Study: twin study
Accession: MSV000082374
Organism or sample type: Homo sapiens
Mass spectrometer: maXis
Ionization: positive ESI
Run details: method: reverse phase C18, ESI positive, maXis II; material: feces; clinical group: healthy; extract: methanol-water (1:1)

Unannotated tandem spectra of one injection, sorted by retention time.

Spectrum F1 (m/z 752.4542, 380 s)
(429.376 5), (326.090 5), (325.081 5), (324.085 67), (307.078 11), (306.076 88), (288.066 16), (249.058 5), (232.050 5), (231.044 15)
(195.044 7), (181.062 5), (178.033 10), (177.033 100), (166.094 5), (165.091 39), (149.040 5), (131.044 12), (130.049 39), (85.040 4)

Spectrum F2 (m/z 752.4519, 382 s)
(325.088 11), (324.087 83), (308.079 8), (307.076 8), (306.076 97), (289.060 4), (288.117 4), (288.065 26), (231.041 14), (195.044 5)
(185.037 8), (181.061 5), (177.033 100), (165.090 30), (149.038 5), (131.046 15), (130.049 40), (129.067 9), (113.032 7), (112.036 4)
(84.046 5)

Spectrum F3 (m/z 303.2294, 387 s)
(303.231 100), (300.671 2), (300.194 2), (289.133 2), (286.171 2), (285.279 3), (261.063 2), (166.054 2), (162.101 1), (147.015 2)
(106.076 2), (101.057 2), (98.057 2), (85.097 2)

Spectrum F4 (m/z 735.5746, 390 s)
(656.456 7), (559.164 7), (491.266 8), (473.290 7), (466.266 8), (453.250 7), (411.369 7), (400.327 7), (399.338 9), (381.293 13)
(380.274 25), (379.278 100), (379.215 11), (375.057 14), (309.167 7), (308.093 14), (304.297 8), (304.264 8), (261.139 9), (257.157 9)
(233.057 7), (231.035 8), (209.015 8), (204.111 7), (197.083 8), (179.102 9), (179.050 8), (175.122 9), (166.986 9), (166.077 8)
(151.069 8), (133.051 12), (123.033 9), (117.088 8), (86.089 9), (84.079 11)

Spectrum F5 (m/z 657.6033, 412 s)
(312.297 19), (311.295 100), (265.253 15), (248.243 4), (247.241 16), (149.132 4), (135.116 12), (97.102 9), (83.086 5), (81.069 5)

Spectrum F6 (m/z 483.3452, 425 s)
(483.345 100), (481.417 2), (481.373 9), (481.321 7), (481.206 2), (480.357 2), (480.302 2), (476.796 1), (458.520 4), (423.372 3)
(411.198 2), (395.321 3), (381.160 3), (362.014 3), (357.227 2), (356.966 2), (355.205 2), (344.952 2), (319.261 13), (309.179 4)
(293.172 3), (251.093 2), (237.117 3), (235.128 3), (227.107 4), (220.110 4), (209.072 2), (204.072 2), (186.055 3), (170.002 2)
(165.091 3), (153.093 3), (152.077 2), (135.065 3), (121.061 4)

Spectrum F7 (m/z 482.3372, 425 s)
(482.335 100), (479.302 5), (477.675 5), (464.433 9), (450.033 9), (419.186 7), (409.260 10), (380.261 5), (359.233 7), (357.139 6)
(350.331 4), (349.155 8), (339.181 6), (324.147 6), (323.134 11), (319.281 11), (319.254 10), (319.155 10), (312.955 5), (307.282 9)
(305.130 4), (251.122 7), (238.063 5), (237.106 5), (222.122 7), (216.122 6), (176.963 7), (153.081 6), (139.078 8), (124.011 7)

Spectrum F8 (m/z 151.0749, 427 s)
(151.073 100), (123.118 9), (123.081 6), (104.037 10), (95.085 18), (81.072 6)

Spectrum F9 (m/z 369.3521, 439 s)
(369.354 100), (367.315 3), (287.276 4), (273.260 5), (259.245 9), (259.204 4), (247.269 6), (243.210 4), (233.229 4), (231.104 4)
(229.187 4), (219.209 5), (214.144 5), (203.180 6), (193.200 5), (191.178 5), (179.197 4), (176.153 8), (175.151 11), (173.137 3)
(163.146 9), (161.134 21), (147.077 3), (135.117 12), (121.103 4), (112.117 3), (111.112 4), (107.080 5), (107.069 4), (105.075 6)
(98.106 4), (97.065 6), (95.088 7), (93.071 4), (83.087 3), (79.053 3)

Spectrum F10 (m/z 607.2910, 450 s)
(607.293 100), (605.718 3), (605.184 2), (548.269 8), (547.271 13), (519.250 4), (506.265 3), (505.232 4), (463.206 3), (462.237 3)
(461.239 4), (460.258 2), (460.212 4), (447.218 2), (446.243 3), (446.209 4), (445.205 4), (437.681 2), (433.239 4), (433.196 3)
(432.186 4), (431.234 3), (431.190 7), (420.214 2), (419.230 3), (417.175 2), (415.192 2), (404.195 2), (403.188 6), (402.195 4)
(389.169 3), (372.154 2), (360.153 2), (359.135 3), (284.128 2), (137.133 2)

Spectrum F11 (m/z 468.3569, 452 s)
(468.358 100), (466.404 8), (466.334 40), (466.270 4), (465.431 3), (465.370 20), (419.337 3), (405.267 3), (404.208 2), (363.140 3)
(305.279 16), (295.224 2), (279.159 3), (265.105 2), (253.109 2), (251.121 2), (233.214 5), (223.091 3), (209.075 4), (208.016 2)
(204.077 4), (198.048 3), (195.124 4), (195.080 3), (182.081 3), (175.077 3), (165.090 4), (160.082 6), (159.067 3), (154.011 3)
(137.056 3), (126.017 3), (119.086 4), (117.056 2), (114.947 2), (113.060 3)

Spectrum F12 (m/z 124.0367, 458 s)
(124.087 100), (124.032 14), (123.081 19)
